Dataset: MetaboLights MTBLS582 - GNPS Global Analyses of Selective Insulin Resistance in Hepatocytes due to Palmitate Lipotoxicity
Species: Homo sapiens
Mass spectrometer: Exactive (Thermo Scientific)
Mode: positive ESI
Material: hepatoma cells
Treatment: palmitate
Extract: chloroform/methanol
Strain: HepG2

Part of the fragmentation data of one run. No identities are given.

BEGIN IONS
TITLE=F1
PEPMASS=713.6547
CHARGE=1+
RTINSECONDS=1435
92.1107 4
105.0702 58
117.0701 5
131.0855 5
147.0806 4
184.0740 5
324.6544 4
355.2995 4
384.3255 62
386.3410 22
389.7830 5
401.3536 14
412.3558 5
414.3725 100
431.4005 15
END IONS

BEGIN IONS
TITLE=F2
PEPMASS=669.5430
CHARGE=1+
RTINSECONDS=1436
105.0703 58
122.0964 4
386.3412 100
403.3684 3
669.5432 68
END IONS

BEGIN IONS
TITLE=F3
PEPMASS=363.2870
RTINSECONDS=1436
89.0605 2
90.9773 100
158.9640 43
226.9508 4
321.2404 3
363.2868 53
END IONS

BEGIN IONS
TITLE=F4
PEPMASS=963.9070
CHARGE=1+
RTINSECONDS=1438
100.1125 36
117.1386 4
364.3568 25
381.3836 100
627.6161 2
645.6286 80
645.7339 3
662.5455 5
663.5411 9
END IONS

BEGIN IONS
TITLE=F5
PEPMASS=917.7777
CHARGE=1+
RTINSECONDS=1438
83.0861 2
89.9779 2
142.0585 2
226.1569 2
277.1332 2
314.7841 2
315.9660 2
323.2549 3
500.0100 2
563.2225 2
567.5601 2
602.5621 2
617.5102 23
661.5319 17
917.7781 100
END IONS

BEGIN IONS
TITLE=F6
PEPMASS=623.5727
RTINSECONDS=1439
239.0970 3
305.2952 9
306.2788 19
307.3106 34
308.2945 100
323.3055 40
324.2899 65
324.3252 7
325.3204 27
341.3160 18
341.3538 2
567.4631 2
587.5468 3
605.5590 17
END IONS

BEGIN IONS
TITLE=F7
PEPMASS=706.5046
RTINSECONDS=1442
85.1019 15
92.1043 12
184.0734 19
298.8042 9
318.8530 9
327.0774 100
328.0810 66
453.2177 46
454.2207 43
502.6678 11
543.6400 10
579.3626 15
580.3618 93
706.5008 90
END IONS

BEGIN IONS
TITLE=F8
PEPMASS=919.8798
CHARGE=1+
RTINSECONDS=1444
100.1126 41
117.1388 4
200.9519 3
355.3670 3
364.3572 27
381.3836 100
645.6298 63
869.9190 2
END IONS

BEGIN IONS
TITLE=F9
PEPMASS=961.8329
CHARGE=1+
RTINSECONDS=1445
323.2565 6
661.5376 51
705.5895 100
END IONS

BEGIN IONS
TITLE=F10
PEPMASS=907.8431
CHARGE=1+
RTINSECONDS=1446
226.9513 3
307.3106 43
308.2946 100
325.3209 45
589.5658 31
END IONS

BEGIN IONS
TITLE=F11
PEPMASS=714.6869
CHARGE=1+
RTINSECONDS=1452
105.0703 38
122.0965 4
306.9855 4
386.3414 100
403.3685 11
414.3712 7
415.3753 6
END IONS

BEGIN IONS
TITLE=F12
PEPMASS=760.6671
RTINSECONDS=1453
80.9487 4
86.0971 5
90.9773 7
125.0005 4
158.9641 8
167.0554 9
184.0733 100
216.9230 18
225.0421 3
226.9513 34
231.7771 2
299.0607 11
300.0648 4
301.0610 3
344.9744 4
352.8951 3
355.0673 2
359.0260 2
361.0261 3
384.3272 17
401.3526 7
432.2917 2
623.3345 2
END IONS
